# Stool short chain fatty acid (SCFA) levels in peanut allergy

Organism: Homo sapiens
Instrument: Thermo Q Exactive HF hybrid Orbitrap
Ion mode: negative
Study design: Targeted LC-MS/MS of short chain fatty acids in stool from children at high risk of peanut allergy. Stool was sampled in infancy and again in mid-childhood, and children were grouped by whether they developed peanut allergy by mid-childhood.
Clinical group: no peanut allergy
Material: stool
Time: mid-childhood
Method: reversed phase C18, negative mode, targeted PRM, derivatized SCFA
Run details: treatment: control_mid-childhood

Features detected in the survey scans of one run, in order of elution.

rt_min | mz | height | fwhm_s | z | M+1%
9.75 | 360.1732 | 1.5e4 | 2 | - | -
9.75 | 257.0255 | 9.3e3 | 29 | - | -
9.75 | 333.9386 | 8.0e3 | 8 | - | -
9.75 | 396.9946 | 6.8e3 | 2 | - | -
9.75 | 450.2254 | 1.8e4 | 3 | - | -
9.75 | 153.9325 | 1.4e4 | 64 | - | -
9.75 | 349.0296 | 1.0e4 | 11 | - | -
9.75 | 199.0021 | 8.5e3 | 5 | - | -
9.75 | 168.9912 | 7.4e3 | 3 | - | -
9.75 | 417.0378 | 7.3e3 | 3 | - | -
9.75 | 259.8563 | 7.0e3 | 3 | - | -
9.76 | 475.0229 | 6.8e3 | 2 | - | -
9.76 | 236.9956 | 6.8e3 | 3 | - | -
9.77 | 356.8311 | 1.1e4 | 35 | - | -
9.77 | 361.0498 | 7.0e3 | 4 | - | -
9.77 | 242.9863 | 6.1e3 | 1 | - | -
9.77 | 203.8441 | 7.0e3 | 5 | - | -
9.77 | 405.0010 | 8.5e3 | 9 | - | -
9.77 | 356.0238 | 8.4e3 | 4 | - | -
9.77 | 248.0801 | 6.7e3 | 4 | - | -
9.77 | 245.0217 | 6.2e3 | 3 | - | -
9.77 | 214.9937 | 6.2e3 | 1 | - | -
9.78 | 212.9954 | 1.3e4 | 54 | - | -
9.78 | 250.1451 | 7.0e3 | 4 | - | -
9.78 | 375.0291 | 6.6e3 | 2 | - | -
9.78 | 164.9281 | 1.1e4 | 2 | - | -
9.78 | 229.1446 | 9.1e3 | 5 | - | -
9.78 | 409.0310 | 7.4e3 | 1 | - | -
9.78 | 286.9926 | 7.0e3 | 4 | - | -
9.78 | 249.0193 | 6.6e3 | 4 | - | -
9.78 | 322.8872 | 6.1e3 | 5 | - | -
9.79 | 379.1567 | 1.1e4 | 5 | - | -
9.79 | 304.9176 | 8.0e3 | 1 | - | -
9.79 | 216.0130 | 6.7e3 | 2 | - | -
9.79 | 241.8825 | 1.4e4 | 69 | - | -
9.79 | 455.0148 | 8.0e3 | 9 | - | -
9.79 | 366.9841 | 7.9e3 | 4 | - | -
9.80 | 170.9868 | 1.4e4 | 17 | - | -
9.80 | 219.0084 | 8.0e3 | 2 | - | -
9.80 | 160.8413 | 7.6e3 | 4 | - | -
